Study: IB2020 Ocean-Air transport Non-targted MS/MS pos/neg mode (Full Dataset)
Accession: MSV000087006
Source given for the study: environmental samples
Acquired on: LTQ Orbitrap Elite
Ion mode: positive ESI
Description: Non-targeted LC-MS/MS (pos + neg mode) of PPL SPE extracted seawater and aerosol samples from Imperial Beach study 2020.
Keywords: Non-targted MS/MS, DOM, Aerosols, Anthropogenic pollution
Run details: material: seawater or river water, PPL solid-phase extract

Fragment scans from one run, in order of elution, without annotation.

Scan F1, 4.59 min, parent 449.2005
**over 30%** 286.181 / 375.147 / 387.180 / 389.129 / 391.192 / 405.153 / 417.119 / 417.161 / 431.130 / 431.176 / 431.220
**10 to 30%** 176.187 / 264.087 / 311.069 / 375.298 / 387.142 / 391.144 / 416.171

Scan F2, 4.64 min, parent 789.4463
**over 30%** 789.442
**up to 10%** 789.567 / 789.624

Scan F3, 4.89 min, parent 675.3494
**over 30%** 675.347
**10 to 30%** 176.107 / 601.347
**up to 10%** 177.112 / 206.118 / 234.111 / 602.349

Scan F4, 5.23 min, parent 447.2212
**over 30%** 447.218
**up to 10%** 145.134 / 385.162 / 387.150 / 401.159 / 401.202 / 403.174 / 415.141 / 415.184 / 429.146 / 429.203

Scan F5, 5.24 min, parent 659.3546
**over 30%** 659.353
**10 to 30%** 176.107 / 585.352 / 586.356
**up to 10%** 177.111 / 206.117 / 216.101 / 234.112 / 235.114 / 587.352

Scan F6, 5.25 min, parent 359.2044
**over 30%** 167.055 / 199.045 / 282.081 / 327.044 / 327.132 / 331.165 / 341.147

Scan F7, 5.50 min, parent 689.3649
**over 30%** 176.107 / 601.347 / 689.363
**10 to 30%** 602.349
**up to 10%** 177.110 / 206.117 / 216.101 / 234.112 / 235.114 / 293.150 / 603.346

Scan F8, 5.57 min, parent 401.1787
**over 30%** 401.173
**up to 10%** 178.032 / 267.138 / 281.154 / 295.131 / 309.147 / 323.126 / 323.164 / 327.157 / 337.141 / 337.177 / 341.138 / 341.174 / 355.152 / 355.189 / 357.167 / 383.151 / 383.181

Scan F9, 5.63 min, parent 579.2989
**over 30%** 579.295
**up to 10%** 109.064 / 142.100 / 149.096 / 156.102 / 177.091 / 193.086 / 198.834 / 205.086 / 209.119 / 233.080 / 294.954 / 349.144 / 369.135 / 419.814 / 517.198 / 535.211 / 561.199

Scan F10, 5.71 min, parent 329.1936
**over 30%** 329.194
**up to 10%** 156.102 / 213.126 / 225.128 / 227.106 / 241.121 / 251.144 / 255.099 / 255.137 / 265.121 / 269.115 / 269.154 / 283.133 / 283.169 / 293.189 / 301.145 / 311.129 / 311.164

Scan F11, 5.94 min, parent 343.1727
**over 30%** 343.172

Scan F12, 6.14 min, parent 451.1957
**over 30%** 125.060 / 299.127 / 309.148 / 313.144 / 320.188 / 327.159 / 331.154 / 345.132 / 345.170 / 355.154 / 359.150 / 369.170 / 373.164 / 391.175 / 407.163 / 419.132 / 419.169 / 433.186
